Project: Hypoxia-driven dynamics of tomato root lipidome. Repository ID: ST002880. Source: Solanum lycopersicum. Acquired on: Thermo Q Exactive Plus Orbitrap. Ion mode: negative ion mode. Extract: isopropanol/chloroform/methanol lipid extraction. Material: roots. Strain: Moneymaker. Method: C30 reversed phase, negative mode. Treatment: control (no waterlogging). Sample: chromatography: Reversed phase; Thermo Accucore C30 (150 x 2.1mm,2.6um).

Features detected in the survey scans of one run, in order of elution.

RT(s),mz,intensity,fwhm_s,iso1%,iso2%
440,130.9277,1.8e5,32,-,-
440,115.9151,7.1e4,10,-,-
441,115.8785,6.8e4,13,-,-
442,100.9245,3.7e5,8,-,-
442,101.9400,2.4e5,16,-,-
444,133.9223,3.8e5,8,-,-
444,117.9177,3.1e5,9,-,-
444,113.0232,9.4e4,2,-,-
444,144.9785,7.5e4,9,-,-
444,144.9162,7.1e4,4,-,-
445,100.9245,3.4e5,4,-,-
445,144.9281,7.2e4,13,-,-
446,113.0228,9.0e4,2,-,-
446,112.9463,6.0e4,4,-,-
447,131.0338,7.4e4,88,-,-
447,115.8799,5.8e4,6,-,-
449,133.9223,3.7e5,2,-,-
449,144.9283,7.3e4,7,-,-
450,115.9153,6.8e4,10,-,-
450,174.9254,6.2e4,66,18,-
451,160.9344,8.0e4,128,-,-
452,144.9168,9.2e4,21,-,-
452,116.9237,6.3e4,12,-,-
453,133.9223,4.4e5,5,13,-
453,113.0230,1.0e5,5,-,-
453,115.9594,8.2e4,5,-,-
453,144.9785,7.9e4,6,-,-
454,131.9144,4.0e5,88,-,-
454,117.9177,3.3e5,5,-,-
454,146.9207,3.1e5,99,-,-
454,160.9173,1.1e5,187,-,-
454,118.9314,6.2e4,51,-,-
454,101.9323,3.0e5,172,-,-
454,605.4061,2.0e5,20,42,13
455,173.9253,5.0e5,70,-,-
455,133.9223,4.8e5,5,12,-
455,100.9245,4.4e5,8,-,-
455,114.9327,3.1e5,47,-,-
455,101.9400,2.3e5,14,-,-
455,130.9277,2.0e5,41,-,-
456,102.9305,8.6e4,27,-,-
456,115.8788,8.4e4,6,-,-
456,115.9153,8.3e4,11,-,-
456,115.9236,7.8e4,8,-,-
457,112.9450,7.6e4,8,-,-
457,200.8582,2.0e5,129,-,-
457,119.9230,1.0e5,117,-,-
458,115.9606,6.6e4,5,-,-
458,256.9062,5.8e4,125,-,-
458,100.9245,3.9e5,2,-,-
459,580.3620,2.6e5,10,-,-
459,136.8904,1.1e5,110,-,-
459,115.9234,7.5e4,14,-,-
459,115.8794,6.9e4,2,-,-
459,100.9245,3.5e5,2,-,-
459,144.9282,7.1e4,20,-,-
460,581.3655,9.8e4,10,-,-
460,146.9223,1.2e5,5,-,-
461,133.9223,3.8e5,6,-,-
462,258.9008,4.4e5,138,-,-
462,113.0231,9.2e4,4,-,-
462,144.9792,6.7e4,7,-,-
463,100.9245,3.6e5,3,-,-
463,114.9327,2.9e5,48,-,-
463,522.3564,2.4e5,8,31,6
464,112.9802,7.0e4,12,-,-
465,115.9153,6.6e4,12,-,-
466,133.9223,3.9e5,7,-,-
466,100.9245,3.7e5,6,-,-
466,115.9236,6.8e4,40,-,-
466,210.9159,6.6e4,110,-,-
467,117.9177,2.9e5,7,-,-
469,144.9163,6.5e4,9,-,-
469,113.0227,8.7e4,5,-,-
469,115.9605,5.9e4,7,-,-
471,101.9400,2.2e5,95,-,-
471,100.9245,3.9e5,4,-,-
471,117.9177,2.8e5,3,-,-
474,213.9102,1.1e5,111,-,-
474,417.8758,6.8e4,74,37,14
474,115.9150,6.4e4,10,-,-
475,112.9453,8.6e4,6,-,-
475,112.9799,8.2e4,4,-,-
475,144.9164,7.1e4,11,-,-
475,144.8654,6.7e4,9,-,-
475,115.8786,6.6e4,9,-,-
477,131.0338,7.9e4,71,-,-
477,113.0237,1.0e5,5,-,-
478,112.9803,8.3e4,6,-,-
479,100.9245,3.4e5,8,-,-
479,112.9808,7.8e4,4,-,-
479,115.9153,7.4e4,8,-,-
480,117.9177,2.8e5,8,-,-
481,113.9875,2.7e5,49,-,-
481,115.9591,6.9e4,6,-,-
481,133.9223,3.7e5,7,-,-
481,669.4588,1.0e5,7,56,10
481,112.9799,8.2e4,5,-,-
483,115.9139,6.1e4,3,-,-
484,144.9283,6.5e4,9,-,-
484,100.9245,3.4e5,2,-,-
484,118.9255,1.5e5,3,-,-
484,112.9457,1.1e5,5,-,-
485,113.9875,3.5e5,3,-,-
486,100.9245,3.2e5,5,-,-
486,117.9177,2.8e5,5,-,-
486,383.1895,1.9e5,15,-,-
486,399.3480,5.7e4,8,36,-
487,412.1922,6.0e4,15,-,-
487,112.9801,1.2e5,10,-,-
488,113.0229,1.5e5,11,-,-
488,112.9808,1.1e5,5,-,-
488,542.1646,7.2e4,12,-,-
488,115.9151,6.1e4,11,-,-
491,496.1748,5.7e4,12,-,-
492,100.9245,3.3e5,4,-,-
492,113.0238,1.1e5,5,-,-
492,144.9171,6.3e4,8,-,-
492,115.9151,6.2e4,13,-,-
492,115.9603,5.9e4,6,-,-
493,112.9801,1.5e5,8,-,-
494,593.4059,1.2e5,7,40,-
495,100.9245,3.4e5,3,-,-
495,144.9283,5.9e4,7,-,-
496,248.9602,7.9e4,10,-,-
497,130.9277,1.8e5,26,-,-
499,156.9799,4.2e5,17,-,-
499,133.9223,3.6e5,2,-,-
499,619.4216,2.1e5,21,-,-
499,158.9897,1.0e5,12,-,-
499,117.9177,2.7e5,7,-,-
499,146.9223,1.3e5,48,-,-
499,115.9594,5.7e4,3,-,-
500,112.9802,1.3e5,10,-,-
501,853.4874,6.5e4,8,-,-
502,133.9223,3.4e5,12,-,-
502,117.9177,2.6e5,3,-,-
503,103.0386,8.7e4,183,-,-
503,156.9799,3.5e5,23,-,-
503,144.9167,5.7e4,5,-,-
504,113.0232,1.5e5,10,-,-
504,115.9598,6.5e4,8,-,-
504,115.9235,5.9e4,5,-,-
504,144.9791,5.8e4,7,-,-
506,100.9245,2.9e5,8,-,-
506,144.9281,5.8e4,13,-,-
506,261.9141,7.0e4,25,-,-
507,112.9803,1.2e5,9,-,-
508,624.4247,1.9e5,11,43,-
509,112.9803,1.3e5,12,-,-
509,620.4249,9.5e4,21,-,-
510,113.0239,7.0e4,1,-,-
511,113.9875,4.1e5,16,-,-
511,117.9177,2.2e5,4,-,-
512,113.0229,1.5e5,9,-,-
513,100.9245,3.1e5,3,-,-
513,133.9223,4.0e5,4,-,-
513,117.9177,3.0e5,3,-,-
513,144.9162,5.9e4,11,-,-
514,131.9144,3.1e5,23,-,-
514,112.9445,1.1e5,10,-,-
514,115.9157,6.3e4,6,-,-
515,114.9327,2.6e5,7,-,-
515,115.8790,6.6e4,15,-,-
515,837.4826,1.4e5,5,66,16
516,117.9177,2.6e5,4,-,-
517,100.9245,3.2e5,6,-,-
517,303.8985,3.2e5,30,-,-
517,853.4870,2.2e5,6,63,18
517,144.9282,6.3e4,6,-,-
517,144.9795,6.0e4,7,-,-
518,144.9287,5.9e4,4,-,-
519,594.3777,1.6e5,9,37,-
520,100.9245,3.1e5,2,-,-
521,112.9801,1.3e5,11,-,-
521,115.9150,6.2e4,6,-,-
521,144.9162,6.4e4,22,-,-
522,257.9085,2.8e5,27,-,-
522,210.9159,7.2e4,31,-,-
522,115.9590,6.3e4,7,-,-
523,100.9245,3.0e5,3,-,-
523,115.9233,6.2e4,11,-,-
524,117.9177,2.8e5,13,-,-
524,144.8654,6.3e4,7,-,-
525,304.8985,7.9e4,28,-,-
525,160.9344,7.2e4,47,-,-
525,115.8788,6.6e4,5,-,-
525,736.4925,4.8e5,7,47,13
525,789.4797,1.3e5,6,49,-
525,163.8963,7.5e4,28,-,-
526,199.8503,2.1e5,28,-,-
527,113.9875,3.6e5,3,-,-
527,113.0225,1.4e5,3,-,-
527,144.9776,5.8e4,7,-,-
527,112.9802,1.1e5,11,-,-
528,100.9245,3.3e5,8,-,-
529,112.9464,7.9e4,3,-,-
529,115.9235,6.8e4,20,-,-
529,115.9594,6.2e4,5,-,-
529,144.9783,5.7e4,5,-,-
